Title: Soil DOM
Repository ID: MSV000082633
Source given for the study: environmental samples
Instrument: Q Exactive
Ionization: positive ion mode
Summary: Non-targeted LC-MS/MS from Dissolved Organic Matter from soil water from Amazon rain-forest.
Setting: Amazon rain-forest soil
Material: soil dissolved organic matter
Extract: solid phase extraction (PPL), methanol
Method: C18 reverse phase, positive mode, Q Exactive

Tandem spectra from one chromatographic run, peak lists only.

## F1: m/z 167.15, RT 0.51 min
MZ:
84.959 102.970 120.980 125.986 143.996 167.154
Relative intensity:
1.000 0.259 0.153 0.030 0.075 0.406

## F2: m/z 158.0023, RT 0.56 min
MZ:
75.935 78.997 97.007 106.992 116.961 125.002 134.972
Relative intensity:
0.049 0.115 0.448 0.577 0.087 1.000 0.096

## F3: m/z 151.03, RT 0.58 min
MZ:
82.014 86.992 100.024 105.003 110.008 118.034 118.983 123.013 128.019 146.029
Relative intensity:
0.089 0.098 0.512 0.272 0.101 0.132 0.034 0.052 1.000 0.134

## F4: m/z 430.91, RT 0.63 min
MZ:
85.028 95.049 97.028 98.060 99.044 110.060 111.043 125.059 128.070 152.070 185.056 217.048 387.115 387.158 396.097 413.091 413.140 414.105
Relative intensity:
0.364 0.374 0.494 0.328 0.480 0.349 0.514 0.415 0.342 0.336 0.332 0.332 0.542 0.446 0.555 1.000 0.997 0.539

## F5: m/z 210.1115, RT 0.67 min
MZ:
91.054 107.085 150.091 164.107 165.054 166.085 178.084 192.063 192.099 210.112
Relative intensity:
0.029 0.038 0.059 0.038 0.946 0.044 0.043 0.043 0.096 1.000

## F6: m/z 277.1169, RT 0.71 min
MZ:
84.044 114.054 126.055 138.054 140.070 152.070 157.049 172.096 215.118 217.096 218.104 231.112 233.092 233.128 249.123 259.107 259.124 277.118
Relative intensity:
0.011 0.010 0.022 0.025 0.013 0.010 0.011 0.022 0.010 0.012 0.010 0.024 0.022 0.033 0.010 0.058 0.010 1.000

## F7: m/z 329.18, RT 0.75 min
MZ:
89.071 98.096 100.075 110.060 128.070 131.081 143.081 144.065 156.065 157.097 159.112 174.123 185.091 228.134 268.128 285.154 311.169 329.180
Relative intensity:
0.194 0.133 0.125 0.070 0.121 0.247 0.153 0.167 0.178 0.169 0.129 0.367 0.283 0.122 0.212 0.208 1.000 0.891

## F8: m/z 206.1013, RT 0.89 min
MZ:
84.044 86.060 88.075 96.044 97.028 99.043 100.075 110.060 111.044 114.054 126.054 128.070 146.081 156.065 162.066 170.080 174.075 188.091
Relative intensity:
0.357 0.228 0.624 0.214 0.399 0.336 0.205 0.217 0.379 1.000 0.527 0.647 0.347 0.737 0.251 0.440 0.208 0.503

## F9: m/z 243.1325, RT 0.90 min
MZ:
81.070 96.080 98.096 164.106 181.133 225.122 226.106 243.133
Relative intensity:
0.117 0.037 1.000 0.074 0.294 0.186 0.034 0.496

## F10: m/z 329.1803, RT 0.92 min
MZ:
89.071 110.060 116.070 128.070 131.081 138.054 143.081 144.065 156.065 157.097 159.112 174.123 185.091 228.133 268.128 285.155 311.169 329.179
Relative intensity:
0.237 0.111 0.094 0.174 0.280 0.105 0.115 0.207 0.180 0.173 0.166 0.333 0.274 0.095 0.223 0.202 1.000 0.977

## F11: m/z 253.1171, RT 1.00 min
MZ:
98.096 100.076 111.044 126.091 151.075 164.070 165.053 192.063 193.061 193.097 207.112 208.096 209.092 217.097 221.091 235.071 235.106 253.118
Relative intensity:
0.054 0.012 0.008 0.012 0.009 0.012 0.011 0.008 0.020 0.033 0.038 0.011 0.025 0.011 0.024 0.029 0.107 1.000

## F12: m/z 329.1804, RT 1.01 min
MZ:
89.071 100.039 100.075 128.070 131.081 143.081 143.117 144.065 156.065 157.097 159.112 174.123 185.091 228.134 268.128 285.155 311.170 329.180
Relative intensity:
0.268 0.100 0.093 0.163 0.264 0.140 0.079 0.182 0.175 0.163 0.151 0.373 0.260 0.102 0.206 0.191 1.000 0.870

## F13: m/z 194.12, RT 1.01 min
MZ:
107.048 135.043 148.075 149.059 153.015 170.972 171.026 173.005 176.069 194.117
Relative intensity:
0.036 0.406 0.036 0.012 0.022 0.013 0.060 0.013 0.043 1.000

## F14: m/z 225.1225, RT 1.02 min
MZ:
81.070 96.080 98.096 164.106 165.065 165.101 166.049 179.080 179.117 180.064 181.133 197.090 207.075 207.112 208.059 225.122
Relative intensity:
0.056 0.013 0.405 0.031 0.025 0.047 0.041 0.029 0.049 0.047 0.072 0.026 0.058 0.080 0.025 1.000

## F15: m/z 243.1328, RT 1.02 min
MZ:
81.070 96.080 98.059 98.096 110.059 114.054 126.054 140.070 157.096 181.133 183.075 183.112 197.127 201.123 225.122 225.158 226.106 243.133
Relative intensity:
0.070 0.049 0.046 0.604 0.023 0.020 0.021 0.020 0.050 0.195 0.047 0.022 0.041 0.090 0.267 0.057 0.050 1.000

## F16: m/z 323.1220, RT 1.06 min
MZ:
97.064 111.044 167.081 175.073 193.097 195.113 221.091 245.054 261.085 263.102 277.081 277.117 279.134 287.101 305.078 305.113 305.146 323.123
Relative intensity:
0.013 0.017 0.015 0.013 0.013 0.013 0.014 0.016 0.013 0.013 0.020 0.047 0.017 0.022 0.030 0.129 0.027 1.000

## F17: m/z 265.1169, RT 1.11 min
MZ:
84.081 188.091 219.112 221.127 247.069 247.107 248.091 265.118
Relative intensity:
0.514 0.029 0.034 0.026 0.037 0.113 0.027 1.000

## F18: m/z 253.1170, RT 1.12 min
MZ:
98.096 103.038 126.091 133.064 136.076 137.070 151.085 191.117 193.097 207.077 207.112 208.059 208.096 221.092 235.073 235.106 236.091 253.118
Relative intensity:
0.008 0.009 0.010 0.008 0.008 0.010 0.008 0.014 0.035 0.013 0.037 0.009 0.012 0.011 0.013 0.109 0.032 1.000

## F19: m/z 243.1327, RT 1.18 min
MZ:
81.070 96.080 98.096 100.111 114.091 164.107 181.133 183.111 198.075 225.123 225.159 226.106 243.133
Relative intensity:
0.101 0.068 1.000 0.058 0.072 0.070 0.258 0.034 0.036 0.212 0.211 0.077 0.459

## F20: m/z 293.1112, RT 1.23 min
MZ:
95.875 106.065 152.069 156.065 163.076 229.097 230.101 231.112 233.092 247.107 249.122 257.091 275.067 275.101 275.136 293.113
Relative intensity:
0.011 0.011 0.013 0.012 0.014 0.018 0.014 0.019 0.040 0.079 0.061 0.020 0.019 0.154 0.013 1.000

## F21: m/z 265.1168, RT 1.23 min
MZ:
84.081 126.054 179.081 188.091 229.097 247.068 247.108 265.118
Relative intensity:
0.553 0.035 0.017 0.018 0.018 0.046 0.127 1.000

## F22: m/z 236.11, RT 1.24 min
MZ:
159.065 176.106 190.085 218.095 218.115
Relative intensity:
1.000 0.058 0.065 0.035 0.110

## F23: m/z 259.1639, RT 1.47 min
MZ:
82.065 96.080 114.091 128.070 146.080 206.117 223.143 224.127 241.154 242.138 259.164
Relative intensity:
0.035 0.086 0.397 0.127 0.212 0.053 0.106 0.207 1.000 0.225 0.777

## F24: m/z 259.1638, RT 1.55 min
MZ:
82.065 96.080 111.044 114.091 126.091 128.070 146.081 206.116 223.143 224.127 241.154 242.137 259.164
Relative intensity:
0.045 0.120 0.067 0.380 0.040 0.105 0.177 0.042 0.098 0.179 1.000 0.254 0.673

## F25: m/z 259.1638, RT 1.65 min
MZ:
96.080 110.059 111.044 114.091 128.070 146.081 153.054 215.117 223.143 224.128 241.117 241.154 242.138 259.165
Relative intensity:
0.113 0.069 0.089 0.363 0.110 0.164 0.030 0.039 0.076 0.238 0.036 1.000 0.161 0.737

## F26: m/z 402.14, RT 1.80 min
MZ:
189.090 219.064 275.091 279.085 293.099 303.085 307.079 321.058 321.094 339.069 339.107 349.090 349.127 367.063 367.101 367.140 385.074 385.118
Relative intensity:
0.232 0.138 0.355 0.151 0.256 0.245 0.260 0.138 0.481 0.327 0.486 0.800 0.280 0.315 1.000 0.174 0.343 0.477

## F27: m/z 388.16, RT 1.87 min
MZ:
247.060 261.075 261.110 279.085 289.070 289.105 293.063 307.079 307.117 317.100 325.090 335.079 335.109 353.047 353.085 353.122 371.094 371.133
Relative intensity:
0.193 0.243 0.118 0.209 0.207 0.294 0.122 0.546 0.307 0.184 0.408 0.447 0.457 0.146 1.000 0.416 0.516 0.223

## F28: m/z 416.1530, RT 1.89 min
MZ:
257.079 289.069 289.105 307.079 317.101 321.097 335.074 335.110 345.097 353.085 353.123 363.070 363.110 363.144 381.076 381.123 399.090 399.130
Relative intensity:
0.234 0.250 0.248 0.323 0.377 0.255 0.576 0.433 0.253 0.539 0.339 0.356 0.531 0.163 1.000 0.569 0.385 0.297

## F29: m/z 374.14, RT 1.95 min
MZ:
177.090 191.069 247.095 265.106 275.090 293.063 293.100 303.084 303.121 311.075 311.111 321.060 321.095 321.132 339.069 339.107 357.080 357.115
Relative intensity:
0.228 0.203 0.118 0.121 0.288 0.252 0.490 0.219 0.178 0.255 0.350 0.108 0.440 0.208 0.485 1.000 0.366 0.393

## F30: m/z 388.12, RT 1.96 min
MZ:
201.090 229.085 233.080 261.075 261.111 279.085 289.070 289.105 293.065 307.079 307.116 317.100 325.090 335.074 335.111 353.085 353.120 371.093
Relative intensity:
0.258 0.209 0.265 0.224 0.250 0.405 0.212 0.360 0.253 0.587 0.421 0.294 0.586 0.499 0.715 1.000 0.634 0.574

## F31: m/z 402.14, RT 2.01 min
MZ:
215.070 231.101 247.094 259.095 275.089 289.105 293.101 303.085 303.121 321.095 331.078 339.069 339.108 349.090 349.128 367.062 367.101 385.114
Relative intensity:
0.190 0.199 0.191 0.189 0.248 0.196 0.207 0.269 0.227 0.538 0.244 0.232 0.434 0.589 0.353 0.224 1.000 0.440

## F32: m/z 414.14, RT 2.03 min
MZ:
217.085 259.095 271.096 287.089 289.105 315.084 333.058 333.096 333.132 351.070 351.107 361.089 361.128 379.062 379.100 379.139 397.067 397.113
Relative intensity:
0.203 0.226 0.202 0.266 0.230 0.248 0.189 0.409 0.193 0.194 0.400 0.431 0.310 0.254 1.000 0.383 0.168 0.682

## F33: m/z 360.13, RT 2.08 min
MZ:
191.070 205.085 219.064 219.100 233.080 237.074 251.092 265.070 279.084 279.120 289.106 297.095 307.080 307.115 325.090 325.126 343.100 343.137
Relative intensity:
0.116 0.114 0.113 0.103 0.201 0.202 0.190 0.108 0.455 0.223 0.110 0.438 0.412 0.264 1.000 0.348 0.513 0.153

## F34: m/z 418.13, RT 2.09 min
MZ:
203.070 291.084 295.080 309.095 319.079 319.116 323.075 337.089 337.127 347.074 347.112 355.100 365.084 365.123 383.056 383.095 383.134 401.105
Relative intensity:
0.144 0.215 0.240 0.341 0.408 0.266 0.220 0.528 0.321 0.250 0.226 0.383 0.552 0.411 0.182 1.000 0.311 0.270

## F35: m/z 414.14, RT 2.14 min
MZ:
227.106 229.086 287.090 287.125 289.105 305.100 315.085 315.121 333.096 351.069 351.107 361.089 361.128 379.062 379.101 379.139 397.071 397.112
Relative intensity:
0.237 0.196 0.264 0.205 0.272 0.253 0.422 0.230 0.545 0.200 0.437 0.556 0.319 0.264 1.000 0.237 0.237 0.539

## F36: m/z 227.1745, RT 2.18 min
MZ:
79.054 96.080 97.064 113.107 114.091 115.075 209.164 227.174
Relative intensity:
0.018 0.199 0.008 0.036 0.134 0.011 0.225 1.000

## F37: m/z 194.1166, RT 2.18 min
MZ:
107.049 135.043 148.075 148.111 149.059 176.070 176.106 194.117
Relative intensity:
0.027 0.387 0.016 0.096 0.079 0.037 0.033 1.000

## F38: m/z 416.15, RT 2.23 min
MZ:
213.088 273.111 289.068 289.106 307.080 307.115 317.100 335.074 335.111 345.096 353.085 353.122 363.068 363.106 381.072 381.121 399.085 399.130
Relative intensity:
0.240 0.243 0.240 0.354 0.358 0.239 0.495 0.541 0.732 0.353 0.412 0.343 0.325 0.744 0.641 1.000 0.562 0.240

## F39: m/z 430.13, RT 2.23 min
MZ:
203.069 217.085 229.085 231.101 285.109 303.085 321.095 331.080 331.117 335.074 349.090 349.128 367.100 377.083 377.125 395.092 395.134 413.106
Relative intensity:
0.257 0.244 0.306 0.248 0.260 0.336 0.257 0.245 0.271 0.267 0.572 0.459 0.625 0.523 0.404 1.000 0.339 0.388

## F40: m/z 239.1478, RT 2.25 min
MZ:
89.059 107.069 133.085 177.111 195.122
Relative intensity:
1.000 0.031 0.465 0.051 0.031

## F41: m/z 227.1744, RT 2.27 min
MZ:
79.054 96.080 97.064 113.107 114.091 115.075 209.164 227.174
Relative intensity:
0.019 0.205 0.007 0.036 0.142 0.010 0.224 1.000

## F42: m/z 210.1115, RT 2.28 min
MZ:
87.044 151.086 165.054 192.101 210.111
Relative intensity:
0.099 0.039 1.000 0.038 0.427

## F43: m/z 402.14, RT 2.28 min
MZ:
189.090 217.085 231.100 261.074 275.090 293.100 303.085 303.120 307.079 321.095 321.132 339.068 339.106 349.089 349.128 367.101 367.138 385.111
Relative intensity:
0.194 0.233 0.214 0.253 0.249 0.286 0.261 0.213 0.208 0.627 0.251 0.215 0.541 0.493 0.386 1.000 0.243 0.483

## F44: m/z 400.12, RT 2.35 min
MZ:
175.074 213.090 229.085 273.111 277.105 291.084 301.105 319.079 319.116 329.102 337.090 337.127 347.075 347.111 365.085 365.123 383.092 383.141
Relative intensity:
0.203 0.195 0.222 0.237 0.202 0.292 0.260 0.421 0.434 0.205 0.396 0.285 0.229 0.659 1.000 0.903 0.639 0.354

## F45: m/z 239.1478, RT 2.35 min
MZ:
89.059 133.085 151.096 177.112
Relative intensity:
1.000 0.453 0.034 0.046

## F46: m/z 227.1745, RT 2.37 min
MZ:
79.054 96.080 113.107 114.091 115.075 209.164 227.174
Relative intensity:
0.020 0.207 0.038 0.180 0.009 0.238 1.000

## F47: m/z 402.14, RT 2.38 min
MZ:
233.080 261.110 275.090 279.084 289.070 293.100 303.084 303.120 321.095 321.131 331.116 339.106 349.089 349.130 367.063 367.101 367.138 385.112
Relative intensity:
0.182 0.157 0.200 0.181 0.166 0.171 0.303 0.253 0.534 0.178 0.162 0.351 0.434 0.329 0.211 1.000 0.297 0.421

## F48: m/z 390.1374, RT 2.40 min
MZ:
114.054 191.069 263.090 265.105 291.085 295.080 309.095 309.132 319.079 319.116 327.069 327.106 337.090 337.127 355.063 355.100 355.138 373.112
Relative intensity:
0.284 0.236 0.240 0.240 0.416 0.272 0.745 0.272 0.270 0.267 0.260 0.430 0.877 0.431 0.333 1.000 0.361 0.308

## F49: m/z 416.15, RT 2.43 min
MZ:
217.085 257.079 289.106 307.079 307.116 317.100 321.096 335.074 335.111 345.095 353.086 353.122 363.069 363.106 381.070 381.118 399.081 399.128
Relative intensity:
0.176 0.206 0.201 0.244 0.199 0.361 0.180 0.292 0.449 0.215 0.295 0.335 0.244 0.642 0.476 1.000 0.364 0.254

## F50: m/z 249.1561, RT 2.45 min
MZ:
105.069 189.065 205.097 217.060 217.097 221.091 231.078 231.112 232.096 249.156
Relative intensity:
0.005 0.007 0.008 0.008 0.020 0.013 0.032 0.046 0.006 1.000

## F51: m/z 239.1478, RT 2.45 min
MZ:
89.059 107.070 133.085 151.096 177.112
Relative intensity:
1.000 0.030 0.451 0.038 0.042

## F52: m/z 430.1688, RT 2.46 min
MZ:
177.053 259.094 261.073 289.107 303.083 331.079 331.116 349.090 349.127 359.111 363.068 367.101 377.080 377.125 395.091 395.141 413.101 430.172
Relative intensity:
0.257 0.294 0.288 0.267 0.279 0.316 0.406 0.646 0.293 0.396 0.245 0.605 0.556 0.655 1.000 0.614 0.471 0.280

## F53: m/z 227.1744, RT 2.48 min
MZ:
79.054 96.080 97.064 113.107 114.091 115.075 209.164 227.174
Relative intensity:
0.017 0.200 0.008 0.038 0.147 0.008 0.235 1.000

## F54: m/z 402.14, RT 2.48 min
MZ:
229.085 233.080 247.096 259.095 261.075 275.090 293.100 303.084 303.121 321.095 321.132 331.116 339.106 349.090 349.127 367.100 367.138 385.107
Relative intensity:
0.243 0.202 0.232 0.230 0.220 0.255 0.279 0.384 0.306 0.648 0.332 0.213 0.539 0.613 0.458 1.000 0.393 0.333

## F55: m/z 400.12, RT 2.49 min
MZ:
185.095 259.095 273.111 283.096 291.084 301.105 305.102 319.079 319.117 329.101 337.088 337.127 347.074 347.111 365.085 365.122 383.091 383.138
Relative intensity:
0.251 0.283 0.289 0.246 0.282 0.497 0.268 0.354 0.670 0.303 0.449 0.338 0.459 0.725 0.899 1.000 0.635 0.573

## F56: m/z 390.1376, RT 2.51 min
MZ:
167.069 179.069 221.080 249.075 263.090 265.105 281.101 291.084 295.079 309.095 309.131 327.106 337.090 337.127 341.085 355.101 355.139 373.111
Relative intensity:
0.215 0.256 0.235 0.243 0.259 0.226 0.250 0.295 0.338 0.592 0.246 0.482 0.655 0.359 0.382 1.000 0.218 0.451

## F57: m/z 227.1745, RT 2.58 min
MZ:
79.054 96.080 97.064 113.107 114.091 121.064 124.075 135.080 139.075 163.074 167.069 167.081 181.085 209.093 209.128 209.164 227.174
Relative intensity:
0.020 0.189 0.007 0.024 0.191 0.013 0.018 0.008 0.007 0.018 0.014 0.012 0.007 0.010 0.020 0.226 1.000

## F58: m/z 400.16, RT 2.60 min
MZ:
231.101 245.080 259.095 273.074 273.109 291.085 301.105 305.100 319.079 319.116 337.090 337.127 347.111 365.085 365.122 383.089 383.139 400.160
Relative intensity:
0.353 0.327 0.389 0.297 0.390 0.341 0.304 0.289 0.429 0.654 0.564 0.391 0.688 0.995 1.000 0.608 0.465 0.447

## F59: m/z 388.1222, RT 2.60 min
MZ:
189.090 191.069 205.084 233.079 247.095 261.110 289.106 307.079 307.115 317.100 325.090 325.127 335.073 335.111 353.084 353.122 371.090 371.137
Relative intensity:
0.243 0.230 0.226 0.234 0.332 0.285 0.397 0.527 0.650 0.326 0.398 0.265 0.344 0.876 0.901 1.000 0.484 0.432

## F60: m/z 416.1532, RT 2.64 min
MZ:
187.075 231.101 275.090 289.105 317.100 317.137 321.096 335.111 345.095 345.133 353.084 353.122 363.106 363.144 381.071 381.118 399.089 399.132
Relative intensity:
0.233 0.244 0.274 0.353 0.369 0.221 0.299 0.552 0.306 0.245 0.281 0.426 0.697 0.259 0.462 1.000 0.233 0.364

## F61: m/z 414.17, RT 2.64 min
MZ:
201.090 215.105 243.100 271.095 287.090 305.100 315.084 315.121 319.081 333.095 333.131 343.116 351.105 361.088 361.128 379.098 379.145 397.107
Relative intensity:
0.297 0.260 0.302 0.259 0.284 0.283 0.311 0.372 0.295 0.596 0.362 0.271 0.507 0.503 0.594 1.000 0.469 0.736

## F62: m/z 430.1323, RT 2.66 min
MZ:
192.112 193.097 217.085 243.100 303.085 303.121 321.096 331.115 335.074 349.090 349.127 359.110 367.098 377.082 377.120 395.091 395.141 413.098
Relative intensity:
0.869 0.487 0.294 0.328 0.303 0.394 0.353 0.420 0.323 0.690 0.430 0.289 0.408 0.652 0.601 1.000 0.667 0.522

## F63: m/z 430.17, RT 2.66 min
MZ:
130.159 192.112 193.098 271.095 275.090 289.069 303.121 331.079 331.117 349.090 349.128 359.112 367.101 377.080 377.127 395.091 395.142 413.101
Relative intensity:
0.304 0.574 0.423 0.339 0.347 0.313 0.302 0.330 0.448 0.650 0.494 0.449 0.518 0.663 0.548 1.000 0.713 0.562

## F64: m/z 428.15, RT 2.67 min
MZ:
231.100 243.101 259.095 283.095 287.090 301.105 305.101 319.116 329.100 347.074 347.111 365.122 375.106 375.143 393.078 393.118 411.088 411.132
Relative intensity:
0.244 0.280 0.278 0.248 0.272 0.332 0.263 0.309 0.405 0.253 0.715 0.574 0.631 0.262 0.312 1.000 0.369 0.593

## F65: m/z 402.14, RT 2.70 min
MZ:
233.080 243.100 261.076 261.111 275.090 279.085 293.100 303.085 303.121 321.095 321.131 331.117 339.106 349.090 349.127 367.100 367.138 385.109
Relative intensity:
0.208 0.209 0.203 0.193 0.304 0.211 0.283 0.237 0.271 0.475 0.253 0.229 0.462 0.397 0.458 1.000 0.477 0.409

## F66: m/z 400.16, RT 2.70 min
MZ:
227.106 231.101 259.095 273.111 291.085 291.120 301.106 319.080 319.116 329.100 337.095 337.128 347.074 347.111 365.084 365.122 383.089 383.139
Relative intensity:
0.236 0.219 0.249 0.215 0.208 0.236 0.295 0.213 0.502 0.254 0.335 0.333 0.222 0.661 0.514 1.000 0.443 0.386

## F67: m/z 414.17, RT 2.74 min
MZ:
130.158 227.106 289.106 291.084 305.100 315.084 315.121 333.095 333.132 343.117 351.106 351.143 361.089 361.128 379.098 379.144 397.109 414.172
Relative intensity:
0.239 0.234 0.218 0.196 0.246 0.262 0.288 0.576 0.397 0.215 0.521 0.235 0.520 0.500 1.000 0.418 0.426 0.259

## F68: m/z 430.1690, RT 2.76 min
MZ:
229.085 259.096 289.105 303.085 321.095 331.116 335.075 349.091 349.125 359.111 367.101 367.139 377.081 377.123 395.090 395.142 413.100 430.163
Relative intensity:
0.262 0.263 0.379 0.263 0.272 0.569 0.307 0.649 0.598 0.349 0.648 0.321 0.544 0.761 1.000 0.710 0.462 0.470

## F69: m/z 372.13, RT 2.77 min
MZ:
217.085 231.100 245.080 245.116 263.091 273.074 273.110 291.085 291.121 301.105 309.095 309.132 319.080 319.116 337.090 337.127 355.101 355.138
Relative intensity:
0.267 0.313 0.268 0.279 0.238 0.241 0.314 0.380 0.593 0.337 0.531 0.294 0.417 0.802 0.916 1.000 0.856 0.479

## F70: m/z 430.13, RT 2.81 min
MZ:
247.095 257.080 275.091 289.106 303.120 321.096 331.079 331.117 349.091 349.128 359.111 367.100 377.081 377.125 395.089 395.141 413.097 413.146
Relative intensity:
0.315 0.328 0.329 0.369 0.311 0.314 0.347 0.579 0.707 0.730 0.408 0.718 0.496 0.751 1.000 0.675 0.515 0.399

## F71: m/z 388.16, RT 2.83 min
MZ:
201.090 205.085 219.100 233.081 247.095 289.106 293.100 307.079 307.116 317.100 325.090 325.127 335.073 335.111 353.084 353.122 371.091 371.134
Relative intensity:
0.217 0.196 0.220 0.214 0.225 0.361 0.208 0.390 0.535 0.271 0.509 0.344 0.292 0.641 0.593 1.000 0.299 0.360

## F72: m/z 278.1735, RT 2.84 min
MZ:
102.054 180.087 260.127 278.174
Relative intensity:
0.436 0.014 0.031 1.000

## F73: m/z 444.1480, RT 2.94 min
MZ:
130.158 217.085 259.096 289.105 317.100 335.111 345.094 345.127 363.105 363.144 373.090 373.127 381.118 391.095 391.145 409.107 409.152 427.120
Relative intensity:
0.423 0.291 0.295 0.268 0.274 0.334 0.370 0.328 0.705 0.266 0.323 0.306 0.409 0.643 0.412 1.000 0.311 0.446

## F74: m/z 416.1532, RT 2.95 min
MZ:
203.106 247.095 275.090 289.105 303.085 307.115 317.100 317.137 321.095 335.111 345.098 345.128 353.122 363.106 363.143 381.077 381.117 399.127
Relative intensity:
0.264 0.223 0.218 0.299 0.218 0.260 0.359 0.228 0.265 0.615 0.225 0.219 0.418 0.664 0.321 0.277 1.000 0.406
